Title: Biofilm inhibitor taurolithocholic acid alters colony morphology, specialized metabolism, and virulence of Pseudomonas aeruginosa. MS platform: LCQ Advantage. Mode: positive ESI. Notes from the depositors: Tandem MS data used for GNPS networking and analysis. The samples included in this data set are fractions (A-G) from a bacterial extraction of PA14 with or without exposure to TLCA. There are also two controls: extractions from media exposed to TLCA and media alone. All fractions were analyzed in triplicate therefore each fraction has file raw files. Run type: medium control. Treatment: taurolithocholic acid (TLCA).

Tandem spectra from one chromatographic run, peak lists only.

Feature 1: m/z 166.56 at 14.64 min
strong (>30%): 119.92 134.33 138.76 148.76 152.51 166.82
medium (5-30%): 73.66 80.54 106.88 120.73 122.84 123.89 124.97 151.88

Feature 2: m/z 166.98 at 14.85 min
strong (>30%): 120.58 124.71 134.61 148.83 152.48 166.76
medium (5-30%): 92.70 119.68 121.32 138.89 140.01 150.91 154.55
weak (<5%): 109.16

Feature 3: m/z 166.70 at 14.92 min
strong (>30%): 119.77 148.65 152.57 166.74
medium (5-30%): 92.48 106.68 120.90 131.28 134.87 164.67
weak (<5%): 104.92 122.76

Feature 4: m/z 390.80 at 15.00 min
strong (>30%): 148.90 166.65 278.63
medium (5-30%): 260.51
weak (<5%): 112.55 162.86 259.88

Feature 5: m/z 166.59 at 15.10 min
strong (>30%): 120.00 134.63 148.79 152.50 166.82
medium (5-30%): 92.68 104.64 106.68 119.15 120.86 131.96 138.36 139.03
weak (<5%): 151.42

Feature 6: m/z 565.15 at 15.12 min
strong (>30%): 352.72 357.16 421.70 449.75 498.55 501.59 515.73 525.32 540.89 550.02 564.95
medium (5-30%): 325.75 326.86 332.21

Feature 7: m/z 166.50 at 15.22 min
strong (>30%): 104.94 120.00 134.53 137.76 139.01 148.66 152.40
medium (5-30%): 73.67 103.42 106.04 121.01 151.35 154.55 166.77

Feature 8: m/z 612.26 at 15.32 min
strong (>30%): 344.72 354.73 355.84 356.64 611.96
medium (5-30%): 240.23 266.59 284.73 286.04 298.67 387.84 490.88 551.21 578.49

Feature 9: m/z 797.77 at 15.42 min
strong (>30%): 701.54 761.91 765.96
medium (5-30%): 307.44 439.79 584.97 645.18 646.83 674.30 689.35 736.21 759.72 770.75 778.93

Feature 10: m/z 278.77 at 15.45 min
strong (>30%): 148.87 166.57 204.50
medium (5-30%): 165.89 180.47 194.49 203.66 228.06 232.84 242.58 262.49 263.19 268.67 278.67

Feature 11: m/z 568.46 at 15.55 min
strong (>30%): 364.23 494.74 509.47 541.98 545.91 549.79 556.65 559.09 568.25
medium (5-30%): 381.69 415.56 436.35 438.08 457.57

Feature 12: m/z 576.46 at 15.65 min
strong (>30%): 272.96 377.98 406.60 451.66 461.63 477.52 487.89 530.44 559.15 576.07
medium (5-30%): 168.78 276.94 544.60 548.48

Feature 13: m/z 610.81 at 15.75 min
strong (>30%): 354.77 355.76
medium (5-30%): 224.56 268.90 298.59 299.46 370.76 371.70 386.07 387.67 400.91 576.31 581.65 592.58

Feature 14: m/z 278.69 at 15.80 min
strong (>30%): 148.77 204.56 260.51 270.12
medium (5-30%): 119.74 166.53 203.35 214.56 222.97 234.81 263.81 264.44 268.41 278.94

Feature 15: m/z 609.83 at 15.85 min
strong (>30%): 284.67 354.73
medium (5-30%): 282.29 298.23 344.49 370.46 372.22 386.38 401.00 500.40 511.74 610.07
weak (<5%): 238.31 295.48

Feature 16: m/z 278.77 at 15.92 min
strong (>30%): 148.91 166.31 204.65
medium (5-30%): 112.59 204.00 208.97 231.23 232.35 242.85 260.81 262.68 264.47 271.23 278.88

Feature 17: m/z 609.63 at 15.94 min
strong (>30%): 284.54 354.65 563.74 572.04 573.27 593.03 597.40
medium (5-30%): 202.81 265.95 297.68 298.58 414.54 592.06 601.14

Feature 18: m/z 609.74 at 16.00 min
strong (>30%): 354.79
medium (5-30%): 205.21 237.89 238.53 267.04 268.91 284.57 298.65 386.49 418.30 488.66 543.70 573.20 591.80

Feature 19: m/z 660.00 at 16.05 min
strong (>30%): 425.50 483.82 582.59
medium (5-30%): 371.74 545.44 562.59 642.47
weak (<5%): 530.94

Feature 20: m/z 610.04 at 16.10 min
strong (>30%): 284.64 354.75
medium (5-30%): 238.33 283.92 298.47 382.72 386.55 486.50 488.63 571.39 576.65 587.56
weak (<5%): 297.83 371.12

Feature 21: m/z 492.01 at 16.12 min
strong (>30%): 378.65 452.72 482.89
medium (5-30%): 181.03 266.77 334.38 369.75 381.77 392.82 399.02 405.81 409.56 410.86 478.69

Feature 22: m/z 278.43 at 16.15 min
strong (>30%): 204.64 208.35 250.57 260.75 278.35
medium (5-30%): 130.72 140.07 163.85 233.32 241.35 244.72 255.08 259.40 264.81

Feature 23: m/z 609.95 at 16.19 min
strong (>30%): 354.78
medium (5-30%): 284.57 297.85 298.52 370.80 383.99 386.15 415.04 488.93
weak (<5%): 220.77 268.81 281.03 353.47 372.66

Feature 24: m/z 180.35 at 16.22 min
strong (>30%): 152.31 162.75 179.97
medium (5-30%): 56.32 104.72 116.60 134.62 148.18 161.75
weak (<5%): 108.83

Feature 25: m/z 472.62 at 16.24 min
strong (>30%): 220.81 243.16 336.55 384.89 409.78 424.83 430.02 433.65 453.89
medium (5-30%): 359.77 360.76 461.05

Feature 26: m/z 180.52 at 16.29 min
strong (>30%): 104.57 152.59 162.65
medium (5-30%): 92.61 105.72 119.52 120.75 122.83 135.26 138.01 147.21 148.65 151.46

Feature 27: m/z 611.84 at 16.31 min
strong (>30%): 298.54 354.78 355.84 356.84 543.96
medium (5-30%): 240.63 285.79 286.68 372.49 373.50 415.95 577.40 585.03 587.73

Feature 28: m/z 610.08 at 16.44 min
strong (>30%): 298.49 354.74
medium (5-30%): 238.20 284.29 370.70 372.68 386.16 430.00 591.53 601.51
weak (<5%): 268.87 297.58 519.98 552.52

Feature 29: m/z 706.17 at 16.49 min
strong (>30%): 556.18 573.75 578.52 606.00 619.92 644.54 661.16 675.10
medium (5-30%): 429.17 445.25 580.09 592.01 660.11 688.02

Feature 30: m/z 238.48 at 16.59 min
strong (>30%): 162.71 219.81 220.75
medium (5-30%): 118.46 140.75 148.61 152.82 180.45 186.79 212.25
weak (<5%): 213.47

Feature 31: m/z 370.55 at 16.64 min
strong (>30%): 240.64 242.76 258.76 281.63 300.42 314.59 342.63 346.99 352.57 354.75
medium (5-30%): 332.97 334.27 361.31 370.93

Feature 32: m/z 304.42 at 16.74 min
strong (>30%): 197.61 274.80 276.61 286.40 304.52
medium (5-30%): 152.75 154.65 169.71 194.67 198.73 215.98 302.45
weak (<5%): 290.68

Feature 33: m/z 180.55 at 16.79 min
strong (>30%): 162.63
medium (5-30%): 83.25 104.60 120.75 122.90 134.87 136.87 147.61 148.45
weak (<5%): 120.02 178.21

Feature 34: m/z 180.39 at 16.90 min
strong (>30%): 162.74
medium (5-30%): 104.72 148.56 161.56
weak (<5%): 120.72 137.71

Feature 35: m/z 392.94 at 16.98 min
strong (>30%): 148.89 149.91 166.62 278.63 279.70
medium (5-30%): 167.64 260.44 261.39 262.53 393.20
weak (<5%): 168.71 181.66 280.67 346.93

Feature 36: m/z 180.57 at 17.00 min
strong (>30%): 122.63 148.60 162.54 180.72
medium (5-30%): 104.71 134.42 137.88 152.63 163.46 165.60 166.74
weak (<5%): 138.84

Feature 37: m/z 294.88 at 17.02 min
strong (>30%): 210.27 266.60 295.02
medium (5-30%): 119.75 236.58 252.72 259.13 262.22 262.99 274.53 275.86 276.81 277.63 285.58

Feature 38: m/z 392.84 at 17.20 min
strong (>30%): 148.87 149.96 166.61 279.67
medium (5-30%): 167.71 260.31 261.31 278.76 280.58 383.30
weak (<5%): 180.32 267.52 363.82 378.16

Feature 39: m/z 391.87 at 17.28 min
strong (>30%): 148.90 166.63 278.64
medium (5-30%): 149.95 260.40
weak (<5%): 112.53 162.70 180.61 279.65

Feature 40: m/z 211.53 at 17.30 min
strong (>30%): 148.84 192.94
medium (5-30%): 139.86 150.95 152.02 166.83 178.95 182.68 196.62
weak (<5%): 162.61 164.66 194.03 199.40

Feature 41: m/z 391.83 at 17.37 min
strong (>30%): 148.89 166.66 278.67
medium (5-30%): 112.48 260.32
weak (<5%): 259.22 277.91

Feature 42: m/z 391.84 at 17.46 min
strong (>30%): 148.90 166.68 278.67
medium (5-30%): 112.46 260.35 279.61
weak (<5%): 163.00 277.81

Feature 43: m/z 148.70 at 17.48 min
strong (>30%): 116.57
medium (5-30%): 115.77 129.73 134.36 148.87
weak (<5%): 102.95 104.54 133.01

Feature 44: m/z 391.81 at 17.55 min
strong (>30%): 148.91 166.70 278.62
medium (5-30%): 260.33
weak (<5%): 112.43 162.88 166.09 180.49

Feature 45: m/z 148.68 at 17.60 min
strong (>30%): 116.58 134.41
medium (5-30%): 102.24 120.70 129.95 148.72
weak (<5%): 84.55 114.24 130.82

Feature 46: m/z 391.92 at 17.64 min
strong (>30%): 148.89 166.66 278.64
medium (5-30%): 259.54 260.42
weak (<5%): 162.95 180.47 277.43 279.74 315.82

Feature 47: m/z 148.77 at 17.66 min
strong (>30%): 116.59 134.55
medium (5-30%): 115.93 130.08 133.92 148.74
weak (<5%): 89.59 93.01

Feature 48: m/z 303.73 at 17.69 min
strong (>30%): 285.96
medium (5-30%): 107.95 180.79 204.75 226.53 238.28 270.44 272.87 274.51 280.86 285.33 288.47 300.55 303.74

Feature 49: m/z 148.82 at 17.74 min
strong (>30%): 116.53 134.28 148.79
medium (5-30%): 101.99 130.80
weak (<5%): 132.21

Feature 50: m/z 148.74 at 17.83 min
strong (>30%): 116.51 148.84
medium (5-30%): 104.67 130.13 134.40
weak (<5%): 101.79

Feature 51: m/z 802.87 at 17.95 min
strong (>30%): 477.09 618.33 633.97 726.42 788.21
medium (5-30%): 561.94 645.51 666.76 751.73 756.94 764.29 780.60 797.54
weak (<5%): 802.67

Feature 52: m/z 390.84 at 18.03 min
strong (>30%): 148.89 166.63 278.66
medium (5-30%): 180.60 259.70 260.45
weak (<5%): 112.52 162.95

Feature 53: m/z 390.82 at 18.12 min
strong (>30%): 148.89 166.68 278.64
medium (5-30%): 260.42
weak (<5%): 112.46 162.93

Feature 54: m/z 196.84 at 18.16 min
strong (>30%): 178.91 196.93
medium (5-30%): 92.94 96.34 106.41 112.88 122.76 136.13 140.66 163.75 164.53 168.44 182.55
weak (<5%): 151.04

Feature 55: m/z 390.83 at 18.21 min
strong (>30%): 148.88 166.66 278.61
medium (5-30%): 260.14
weak (<5%): 112.62 165.72 180.59 260.76

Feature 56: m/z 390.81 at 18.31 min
strong (>30%): 148.87 166.66 278.67
medium (5-30%): 260.49
weak (<5%): 112.45 162.93 180.59 259.70 277.99

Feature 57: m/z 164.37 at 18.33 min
strong (>30%): 164.22
medium (5-30%): 56.42 105.94 132.76 136.69 147.96 150.30
weak (<5%): 57.28

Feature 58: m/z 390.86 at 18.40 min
strong (>30%): 148.89 166.67 278.63
medium (5-30%): 162.92 180.47 259.73 260.49
weak (<5%): 112.68 166.06

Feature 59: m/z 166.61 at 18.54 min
strong (>30%): 119.97 134.59 152.47 166.56
medium (5-30%): 80.42 122.75 130.85 133.67 148.63 150.09
weak (<5%): 94.76 139.26 143.66

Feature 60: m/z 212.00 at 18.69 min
strong (>30%): 149.49 154.55 179.01 194.92 199.57 200.53
medium (5-30%): 80.81 148.30 166.79 176.84 185.21 193.76
